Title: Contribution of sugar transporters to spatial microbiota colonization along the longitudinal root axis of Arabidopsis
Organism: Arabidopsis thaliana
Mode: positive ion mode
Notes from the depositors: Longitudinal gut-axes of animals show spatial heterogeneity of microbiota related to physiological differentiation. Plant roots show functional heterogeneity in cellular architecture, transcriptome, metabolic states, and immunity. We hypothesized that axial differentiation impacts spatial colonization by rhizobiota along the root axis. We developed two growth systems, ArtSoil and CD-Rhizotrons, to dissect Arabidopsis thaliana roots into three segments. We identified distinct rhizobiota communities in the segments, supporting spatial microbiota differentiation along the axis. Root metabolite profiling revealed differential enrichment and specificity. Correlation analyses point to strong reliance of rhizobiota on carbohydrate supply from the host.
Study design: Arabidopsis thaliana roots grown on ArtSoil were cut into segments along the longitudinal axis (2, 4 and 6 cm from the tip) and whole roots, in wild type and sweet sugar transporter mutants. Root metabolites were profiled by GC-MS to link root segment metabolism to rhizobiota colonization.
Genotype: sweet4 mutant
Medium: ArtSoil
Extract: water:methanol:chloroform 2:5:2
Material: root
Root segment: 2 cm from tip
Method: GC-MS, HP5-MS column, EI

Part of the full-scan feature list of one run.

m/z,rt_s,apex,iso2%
169.0,966,1.3e4,-
271.1,966,1.1e4,-
243.1,966,1.1e4,-
143.0,966,4.1e3,-
245.0,966,3.9e3,-
332.1,966,3.1e3,-
333.1,966,2.0e3,-
232.0,966,1.8e3,-
451.1,966,1.8e3,-
220.1,967,4.9e3,-
319.1,970,2.1e3,-
327.2,970,1.9e3,-
134.0,974,4.6e3,-
441.2,974,6.0e3,23
143.0,974,5.7e3,-
456.2,974,5.0e3,26
177.0,974,3.4e3,-
135.0,974,3.0e3,-
203.1,974,3.0e3,-
382.1,974,2.2e3,-
417.1,974,2.1e3,-
221.1,975,1.7e4,15
293.1,975,9.1e3,16
189.0,975,6.3e3,-
292.1,975,5.2e3,-
190.1,975,4.5e3,-
161.0,975,3.9e3,-
345.1,975,1.8e3,-
291.1,975,1.5e4,-
393.2,975,1.1e4,25
507.3,975,8.4e3,-
243.1,975,4.4e3,-
343.1,975,4.3e3,-
230.1,975,4.0e3,-
419.1,975,3.5e3,29
157.0,975,3.4e3,-
231.1,975,3.3e3,-
72.1,975,3.2e3,-
509.2,975,2.7e3,-
215.0,975,2.5e3,-
304.0,975,2.4e3,-
331.1,975,2.0e3,-
344.1,975,1.9e3,-
355.1,976,6.7e3,23
281.0,976,3.9e3,-
358.1,976,4.8e3,11
232.1,977,7.9e3,-
233.0,977,2.5e3,-
341.1,977,2.0e3,-
327.2,982,4.6e3,-
132.0,982,3.0e3,-
361.1,985,2.1e3,-
205.1,986,1.1e4,-
157.0,986,2.9e3,-
217.1,986,1.0e4,-
103.0,986,6.2e3,-
129.0,986,3.3e3,-
229.1,986,2.4e3,-
89.0,986,2.0e3,-
327.3,987,1.0e4,-
262.0,987,3.0e3,-
357.1,988,2.4e3,-
299.0,989,2.4e3,-
290.1,989,4.7e3,-
316.1,990,6.0e3,19
202.0,990,2.3e3,-
301.1,990,2.1e3,-
217.1,993,1.4e4,12
294.1,993,3.7e3,-
331.1,993,1.8e3,-
293.1,993,1.0e4,-
305.1,993,3.9e3,-
553.3,993,3.7e3,-
306.1,993,2.9e3,-
221.0,993,2.8e3,-
189.0,993,2.5e3,-
139.1,995,3.5e3,-
97.0,996,2.9e3,-
83.0,996,2.4e3,-
111.0,996,2.4e3,-
157.1,996,7.7e3,10
126.0,996,6.0e3,-
155.1,996,3.3e3,-
229.1,996,2.2e3,-
319.1,999,6.1e3,22
221.1,1001,3.0e3,-
231.1,1002,2.0e3,-
97.0,1002,4.2e3,-
157.1,1002,1.1e4,13
126.0,1002,6.8e3,-
139.1,1002,4.9e3,-
155.0,1002,4.5e3,-
229.1,1002,4.0e3,-
111.1,1002,3.7e3,-
83.0,1002,3.2e3,-
143.0,1002,2.7e3,-
125.0,1002,1.9e3,-
96.0,1002,1.9e3,-
218.1,1006,4.0e3,-
139.1,1011,3.0e3,-
151.0,1011,1.9e3,-
83.1,1012,4.6e3,-
337.2,1012,1.2e4,-
81.1,1012,9.6e3,-
157.1,1012,8.0e3,-
97.0,1012,5.3e3,-
109.1,1012,4.9e3,-
150.1,1012,4.6e3,-
82.1,1012,4.2e3,-
110.1,1012,3.9e3,-
229.1,1012,3.8e3,-
68.0,1012,3.3e3,-
94.0,1012,3.3e3,-
220.1,1012,2.9e3,-
136.1,1012,2.8e3,-
111.1,1012,2.8e3,-
123.0,1012,2.3e3,-
164.0,1012,2.3e3,-
124.0,1012,2.1e3,-
201.1,1012,2.0e3,-
262.2,1012,6.1e3,-
96.0,1012,5.1e3,-
155.0,1012,4.2e3,-
178.1,1012,3.7e3,-
122.0,1012,2.2e3,-
339.3,1014,1.2e4,-
132.0,1014,3.9e3,-
84.0,1014,2.8e3,-
257.1,1014,2.5e3,-
199.0,1014,2.4e3,-
264.2,1014,2.4e3,-
185.0,1014,2.3e3,-
314.3,1014,1.5e4,13
160.1,1015,2.9e3,-
109.1,1015,5.0e3,-
175.0,1015,2.3e3,-
106.0,1015,2.1e3,-
95.1,1015,1.2e4,-
67.0,1015,9.2e3,-
81.1,1015,8.6e3,-
80.1,1015,6.8e3,-
135.1,1015,6.8e3,-
218.1,1015,4.2e3,-
163.1,1015,3.4e3,-
243.0,1015,3.2e3,-
337.2,1015,3.0e3,-
164.1,1015,1.9e3,-
161.0,1015,1.8e3,-
129.0,1015,1.2e4,-
117.0,1015,1.2e4,-
93.0,1015,1.0e4,-
108.1,1015,9.1e3,-
335.2,1015,7.4e3,-
107.1,1015,7.2e3,-
91.0,1015,6.9e3,-
94.0,1015,6.8e3,-
121.1,1015,5.8e3,-
105.0,1015,5.0e3,-
122.1,1015,3.8e3,-
119.0,1015,3.6e3,-
136.1,1015,3.4e3,-
173.1,1015,3.4e3,-
130.0,1015,3.4e3,-
219.1,1015,2.1e3,-
120.0,1015,1.9e3,-
92.0,1015,1.8e3,-
159.0,1015,1.8e3,-
357.1,1015,3.1e3,-
116.0,1015,2.3e3,-
145.0,1016,5.9e3,-
101.0,1016,3.3e3,-
118.0,1016,1.9e3,-
299.0,1016,3.1e3,-
98.0,1016,2.4e3,-
339.3,1016,1.0e4,14
222.2,1016,2.6e3,-
89.0,1018,2.1e3,-
217.1,1018,1.4e4,-
103.0,1018,6.8e3,-
364.2,1018,5.1e3,-
262.1,1018,4.9e3,-
394.2,1018,4.1e3,-
189.0,1018,4.0e3,-
305.1,1018,3.6e3,-
395.2,1018,2.2e3,-
337.2,1018,2.2e3,-
202.1,1018,2.1e3,-
393.1,1018,3.6e3,-
336.1,1018,2.8e3,-
221.0,1018,2.7e3,-
277.1,1018,2.1e3,-
306.1,1018,2.1e3,-
365.2,1018,2.7e3,30
372.2,1020,4.9e3,-
373.1,1020,2.3e3,-
283.2,1023,5.4e3,-
216.1,1023,3.1e3,-
134.0,1023,1.8e4,-
171.0,1023,1.8e4,-
111.1,1023,1.7e4,-
